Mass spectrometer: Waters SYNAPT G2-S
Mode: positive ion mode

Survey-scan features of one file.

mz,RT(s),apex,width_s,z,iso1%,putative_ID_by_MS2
239.126,173,5.8e3,28,-,-,
307.115,173,4.8e3,24,-,-,
501.100,176,1.0e4,12,-,-,
304.155,176,5.4e3,20,-,-,
279.132,180,1.1e5,12,-,-,
272.186,180,1.0e5,15,1,14,
257.150,180,9.5e4,15,-,-,
427.194,180,3.0e4,15,-,-,
344.207,180,1.9e4,12,-,-,
130.050,180,1.5e4,15,-,-,
397.110,180,1.2e4,17,-,-,
175.149,180,1.1e4,15,-,-,
137.060,180,1.1e4,15,-,-,
221.079,180,8.5e3,15,-,-,
133.102,180,7.0e3,15,-,-,
147.079,180,5.3e3,15,-,-,
109.066,180,4.3e3,20,-,-,
163.076,180,3.1e3,15,-,-,
119.086,180,3.1e3,81,-,-,
239.089,185,3.4e4,17,-,-,
483.147,185,9.6e3,25,-,-,
197.081,185,8.9e3,25,-,-,
135.081,185,2.8e3,33,-,-,
359.130,185,2.5e3,12,-,-,
399.125,188,6.1e3,20,-,-,
151.076,188,3.8e3,17,-,-,
311.183,188,3.6e3,13,-,-,
469.168,188,3.5e3,17,-,-,
453.208,188,3.4e3,48,-,-,
265.105,188,3.0e3,28,-,-,
217.159,188,2.8e3,25,-,-,
467.151,188,2.8e3,12,-,-,
223.095,193,4.2e3,21,-,-,
449.178,193,3.3e3,28,-,-,
191.070,193,2.9e3,33,-,-,
291.131,196,1.6e4,13,-,-,
463.157,196,7.0e3,20,1,29,
177.091,196,4.4e3,16,-,-,
107.050,196,3.3e3,16,-,-,
217.084,196,3.1e3,25,-,-,
272.186,201,2.9e4,23,-,-,
330.227,201,2.1e4,15,1,21,
188.071,201,3.6e3,20,-,-,
284.186,205,7.8e4,16,1,15,
387.162,205,8.1e3,16,-,-,
473.198,205,4.7e3,20,-,-,
287.146,205,4.7e3,16,-,-,
300.088,205,4.3e3,12,-,-,
483.147,205,3.8e3,20,-,-,
327.106,205,2.7e3,16,-,-,
385.146,208,2.7e4,28,-,-,
332.243,208,9.6e3,36,-,-,
203.070,208,6.4e3,15,-,-,
269.136,208,3.7e3,12,-,-,
454.209,208,2.6e3,15,-,-,
346.222,213,2.9e4,20,-,-,
345.152,213,1.2e4,28,-,-,
221.079,213,1.1e4,16,-,-,
181.086,213,9.9e3,20,-,-,
462.233,213,7.4e3,28,1,27,
383.131,213,6.1e3,16,-,-,
450.176,213,5.0e3,25,-,-,
135.081,213,4.9e3,20,-,-,
237.043,213,3.9e3,16,-,-,
243.061,213,3.4e3,28,-,-,
469.178,213,2.5e3,25,-,-,
225.110,216,1.1e4,16,-,-,
411.199,216,8.2e3,16,-,-,
170.061,221,3.5e5,13,-,-,
115.055,221,1.4e4,23,-,-,
209.116,221,5.7e3,16,1,11,
386.150,221,4.6e3,32,-,-,
367.136,221,4.1e3,16,-,-,
261.111,221,2.8e3,16,-,-,
191.143,225,4.2e3,20,-,-,
359.131,225,3.3e3,28,-,-,
133.102,225,2.8e3,16,-,-,
267.121,225,2.8e3,28,1,21,
302.196,229,9.3e3,15,-,-,
483.147,229,8.1e3,23,1,19,
130.066,229,5.1e3,15,-,-,
421.147,229,3.1e3,15,-,-,
161.097,229,2.6e3,15,-,-,
471.218,229,2.5e3,20,-,-,
383.131,233,1.1e5,16,1,16,
207.100,233,9.5e3,16,-,-,
481.132,233,4.8e3,16,-,-,
387.162,233,4.2e3,16,-,-,
326.196,233,4.0e3,16,-,-,
414.061,233,4.0e3,28,-,-,
121.102,233,3.5e3,16,-,-,
167.107,233,3.3e3,20,-,-,
405.115,233,3.2e3,16,-,-,
153.019,233,2.9e3,33,-,-,
233.117,236,5.5e3,15,-,-,
185.116,236,4.1e3,15,-,-,
425.144,236,3.9e3,15,-,-,
131.050,236,3.7e3,23,-,-,
137.061,236,3.3e3,28,-,-,
273.076,241,3.2e4,25,-,-,
425.178,241,5.4e3,20,-,-,
354.228,241,4.7e3,28,-,-,
217.033,244,1.0e4,16,-,-,
454.208,244,5.1e3,21,1,24,
476.189,244,4.8e3,16,-,-,
303.170,244,4.6e3,21,-,-,
311.147,244,4.5e3,21,-,-,
180.103,244,4.2e3,21,-,-,
159.117,244,3.1e3,16,-,-,
161.060,244,2.5e3,21,-,-,
471.184,249,2.7e3,25,-,-,
369.152,253,2.4e5,16,1,15,
197.081,253,4.1e4,25,-,-,C10H13O4+
391.134,253,1.4e4,20,-,-,
135.117,253,8.1e3,16,-,-,
385.126,253,7.6e3,16,-,-,
351.141,253,6.9e3,20,-,-,
431.128,253,4.1e3,25,-,-,
265.105,253,4.0e3,32,-,-,
107.086,253,2.9e3,20,-,-,
281.100,253,2.9e3,28,-,-,
451.193,257,3.8e3,15,-,-,
274.201,261,2.1e4,20,-,-,
409.147,261,2.9e3,16,-,-,
130.066,264,4.8e4,24,-,-,C9H8N+
315.129,264,1.1e4,15,-,-,
185.024,264,3.2e3,15,-,-,
280.087,264,3.2e3,15,-,-,
369.152,269,2.1e6,17,1,15,
271.165,269,2.6e5,12,1,12,
311.149,269,2.1e5,13,1,15,C16H23O6+
715.313,269,1.9e5,33,-,-,
385.125,269,5.6e4,17,1,14,
265.144,269,5.6e4,13,-,-,
135.117,269,5.3e4,17,-,-,
130.050,269,4.8e4,12,-,-,
153.128,269,3.5e4,13,-,-,
254.139,269,3.3e4,12,-,-,
107.086,269,3.3e4,17,-,-,
193.121,269,2.8e4,13,-,-,
129.066,269,2.7e4,12,-,-,
147.077,269,2.4e4,12,-,-,
275.128,269,2.1e4,17,-,-,
125.097,269,1.6e4,17,-,-,
193.063,269,1.6e4,13,-,-,
329.159,269,1.5e4,28,-,-,
391.133,269,1.3e4,17,-,-,
295.152,269,1.1e4,12,-,-,
184.057,269,9.6e3,25,2,18,
118.066,269,9.3e3,17,-,-,
231.138,269,9.1e3,20,-,-,
253.155,269,8.9e3,20,-,-,
400.081,269,8.7e3,25,1,35,
142.123,269,7.4e3,12,-,-,
105.071,269,7.3e3,17,-,-,
249.149,269,7.1e3,36,-,-,
219.138,269,6.7e3,25,-,-,
123.081,269,5.8e3,25,-,-,
145.102,269,5.2e3,17,-,-,
163.112,269,5.2e3,23,-,-,
223.133,269,4.6e3,25,-,-,
165.128,269,4.6e3,17,-,-,
143.086,269,4.5e3,20,-,-,
201.128,269,4.4e3,28,-,-,
159.117,269,4.4e3,13,-,-,
205.122,269,4.0e3,20,-,-,
147.117,269,3.8e3,13,-,-,
199.022,269,3.5e3,20,-,-,
119.086,269,3.3e3,17,-,-,
128.063,269,3.3e3,20,-,-,
133.102,269,3.3e3,17,-,-,
131.086,269,3.2e3,17,-,-,
183.117,269,3.2e3,25,-,-,
157.102,269,2.8e3,20,-,-,
172.976,269,2.8e3,17,-,-,
132.081,269,2.7e3,28,-,-,
187.112,269,2.7e3,28,-,-,
403.090,269,2.6e3,36,-,-,
407.108,269,2.5e3,33,-,-,
429.173,273,5.6e4,20,1,19,
197.081,273,6.4e3,17,-,-,
253.142,273,5.7e3,16,-,-,
149.133,273,4.1e3,17,-,-,
435.126,273,3.8e3,13,-,-,
235.133,273,3.3e3,28,-,-,
177.128,273,2.9e3,17,-,-,
445.147,273,2.8e3,25,-,-,
203.109,278,7.9e3,16,-,-,
223.073,278,4.0e3,16,-,-,
450.175,281,8.1e3,23,-,-,
369.152,286,5.0e5,15,1,14,
311.149,286,3.2e4,15,1,17,
193.063,286,2.2e4,15,2,23,
391.134,286,1.8e4,15,1,19,
135.118,286,1.1e4,15,-,-,
184.057,286,1.0e4,23,-,-,
265.144,286,9.4e3,23,-,-,
193.121,286,9.1e3,20,-,-,
107.086,286,8.4e3,15,-,-,
400.081,286,7.1e3,23,-,-,
247.133,286,6.9e3,15,-,-,
431.122,286,6.0e3,35,-,-,
153.128,286,5.9e3,15,-,-,
330.228,286,5.3e3,15,-,-,
283.154,286,5.1e3,23,-,-,
286.201,286,4.9e3,28,-,-,
333.131,286,3.8e3,28,-,-,
401.088,286,3.2e3,20,-,-,
231.138,286,2.8e3,15,-,-,
479.118,289,9.8e3,23,-,-,C22H23O12+
328.212,289,5.4e3,15,-,-,
163.076,293,6.1e3,12,-,-,
121.066,293,3.3e3,20,-,-,
181.086,293,2.9e3,43,-,-,
330.228,301,8.8e4,16,-,-,
276.159,301,5.6e3,16,-,-,
449.178,301,3.6e3,12,-,-,
303.087,306,3.7e5,16,1,14,
501.100,306,9.8e4,16,1,21,C22H22NaO12+
267.121,306,3.3e4,16,1,13,
325.069,306,2.4e4,21,-,-,
177.055,306,1.4e4,21,-,-,
153.019,306,1.4e4,21,-,-,
517.070,306,9.9e3,21,-,-,
532.030,306,8.6e3,21,1,31,
461.108,306,7.5e3,21,-,-,
523.083,306,5.2e3,21,-,-,
179.034,306,5.0e3,25,-,-,
199.021,306,4.6e3,16,-,-,
443.098,306,3.7e3,21,-,-,
209.117,306,3.5e3,16,-,-,
171.020,306,3.1e3,25,-,-,
450.175,314,2.7e4,20,-,-,C22H28NO9+
195.912,314,3.8e3,165,-,-,
137.988,314,3.5e3,235,-,-,
452.191,317,9.5e3,23,-,-,
180.102,321,3.1e3,12,-,-,
303.170,321,2.6e3,40,-,-,
191.143,321,2.6e3,28,-,-,
286.202,325,6.8e5,16,1,13,
227.128,325,2.3e4,16,-,-,
249.110,325,4.4e3,16,-,-,
463.157,333,5.4e4,25,-,-,
170.060,333,4.3e4,21,1,11,
363.105,333,2.5e4,12,-,-,
330.228,333,2.2e4,16,-,-,
151.076,333,1.9e4,20,-,-,
247.133,333,6.8e3,16,-,-,
265.143,333,2.9e3,31,-,-,
199.022,333,2.7e3,20,-,-,
113.964,333,2.6e3,247,-,-,
115.055,333,2.6e3,16,-,-,
425.142,337,2.6e3,20,-,-,
328.212,342,6.2e3,16,-,-,
180.103,345,3.4e3,25,-,-,
286.202,349,5.1e4,12,-,-,
308.185,349,9.7e3,15,-,-,
130.050,349,5.6e3,15,-,-,
454.207,353,4.6e5,29,-,-,C22H32NO9+
452.191,353,1.2e4,20,-,-,
276.160,353,1.1e4,12,1,19,
267.121,353,7.9e3,28,-,-,
453.209,353,7.0e3,37,-,-,
331.228,357,6.1e4,17,1,20,C21H31O3+
466.198,357,2.0e4,41,-,-,
349.237,357,1.1e4,49,-,-,
330.227,362,5.4e4,25,-,-,
288.217,362,3.8e4,13,-,-,
369.152,362,1.2e4,29,1,19,
450.177,362,9.7e3,29,-,-,
298.202,362,7.1e3,17,-,-,
229.123,362,6.6e3,25,-,-,
247.133,362,6.6e3,22,-,-,
469.204,362,6.6e3,17,-,-,
372.238,362,4.3e3,17,-,-,
201.128,362,4.2e3,25,-,-,
219.138,362,2.8e3,29,-,-,
229.143,362,2.8e3,29,-,-,
499.214,362,2.8e3,41,-,-,
163.112,362,2.7e3,20,-,-,
411.200,362,2.6e3,32,-,-,
472.158,362,2.5e3,20,-,-,
435.199,365,6.7e4,24,1,22,
455.223,365,4.3e4,20,-,-,
407.163,365,2.3e4,20,-,-,
201.164,365,2.2e4,17,-,-,
219.175,365,1.2e4,17,-,-,
411.162,365,6.4e3,29,-,-,
167.107,365,2.9e3,46,-,-,
308.186,370,7.2e5,20,-,-,
347.222,370,7.4e4,20,-,-,C21H31O4+
249.112,370,4.9e4,20,-,-,
563.246,370,4.4e4,29,-,-,
329.211,370,3.5e4,25,-,-,
314.222,370,1.9e4,25,-,-,
455.188,370,1.6e4,16,1,23,
147.081,370,1.4e4,16,-,-,
165.092,370,6.5e3,20,-,-,
317.212,370,6.1e3,24,-,-,
207.102,370,5.5e3,20,-,-,
163.076,370,5.3e3,20,-,-,
159.117,370,5.2e3,29,-,-,
385.147,370,5.0e3,16,-,-,
299.202,370,4.8e3,25,-,-,
189.092,370,4.1e3,12,-,-,
161.097,370,4.0e3,16,-,-,
205.122,370,3.6e3,20,-,-,
117.071,370,3.0e3,20,-,-,
121.065,370,2.7e3,29,-,-,
245.116,370,2.6e3,29,-,-,
310.202,374,1.1e6,25,1,15,C17H28NO4+
300.217,374,8.5e5,12,-,-,C16H30NO4+
251.128,374,2.8e4,25,1,16,
253.144,374,2.1e4,17,-,-,
449.178,374,1.7e4,17,-,-,
332.184,374,1.0e4,17,-,-,
273.109,374,8.7e3,17,-,-,
291.120,374,8.5e3,17,-,-,
145.065,374,8.5e3,12,-,-,
139.112,374,6.9e3,17,-,-,
263.126,374,6.4e3,24,-,-,
290.176,374,5.7e3,20,-,-,
131.086,374,4.9e3,24,-,-,
233.154,374,4.9e3,17,-,-,
334.200,374,4.7e3,25,-,-,
121.102,374,4.6e3,29,-,-,
275.127,374,4.3e3,49,-,-,
187.148,374,3.9e3,17,-,-,
565.262,377,1.7e5,12,-,-,C27H42NaO11+
457.204,377,2.8e4,33,-,-,
365.121,377,2.3e4,17,-,-,
283.205,377,7.3e3,12,-,-,
149.097,377,7.0e3,25,-,-,
589.301,377,5.3e3,25,-,-,
276.159,377,5.0e3,25,-,-,
297.168,377,4.3e3,29,-,-,
473.175,377,3.4e3,54,-,-,
205.159,377,3.3e3,33,-,-,
288.160,382,3.4e5,17,1,15,C17H22NO3+
354.101,382,1.4e5,22,-,-,C16H20NO6S+
274.144,382,8.0e4,25,-,-,C16H20NO3+
201.055,382,4.4e4,17,-,-,
310.142,382,3.0e4,24,1,20,
203.071,382,2.5e4,21,1,14,
285.182,382,1.6e4,21,-,-,
505.241,382,1.4e4,21,-,-,
490.265,382,1.0e4,17,-,-,
271.206,382,8.1e3,46,-,-,
253.195,382,5.3e3,25,-,-,
409.147,382,5.2e3,29,-,-,
115.055,382,5.1e3,34,-,-,
363.105,382,5.0e3,12,-,-,
398.254,382,4.8e3,17,-,-,
189.090,382,3.0e3,29,-,-,
367.136,386,1.0e5,21,-,-,
358.259,386,4.0e4,22,-,-,
199.022,386,1.6e4,25,-,-,
272.130,386,9.2e3,21,-,-,
123.118,386,7.7e3,22,-,-,
389.119,386,6.5e3,29,-,-,
189.055,386,6.1e3,22,-,-,
169.123,386,5.2e3,21,-,-,
368.117,386,4.9e3,22,-,-,
501.230,386,4.5e3,21,-,-,
151.112,386,4.1e3,34,-,-,
342.227,386,3.9e3,21,-,-,
133.102,386,3.1e3,75,-,-,
292.192,386,3.0e3,25,-,-,
249.185,386,3.0e3,24,-,-,
172.976,386,2.9e3,49,-,-,
393.224,386,2.9e3,25,-,-,
414.300,391,2.2e4,17,-,-,
453.173,391,1.5e4,22,-,-,
476.191,391,1.2e4,25,-,-,
302.175,391,1.0e4,25,-,-,
267.123,391,9.9e3,29,-,-,
237.149,391,8.0e3,17,-,-,
354.228,391,7.4e3,22,-,-,
293.136,391,6.9e3,17,-,-,
314.175,391,5.4e3,33,1,33,
349.199,391,4.8e3,13,-,-,
135.081,391,4.6e3,17,-,-,
119.086,391,3.9e3,61,-,-,
277.142,391,3.7e3,33,-,-,
441.173,391,3.6e3,13,-,-,
235.132,391,3.5e3,42,-,-,
197.081,391,3.2e3,33,-,-,
435.199,394,4.9e4,21,-,-,
344.244,394,2.1e4,20,-,-,
201.164,394,2.0e4,17,-,-,
398.065,394,1.9e4,24,-,-,
453.209,394,1.3e4,17,-,-,
413.179,394,1.2e4,21,1,20,
219.175,394,9.9e3,17,-,-,
237.185,394,9.8e3,17,-,-,
145.102,394,6.2e3,46,-,-,
227.180,394,5.6e3,29,-,-,
323.183,394,5.1e3,17,-,-,
377.195,394,4.5e3,17,-,-,
529.261,394,4.2e3,25,1,33,
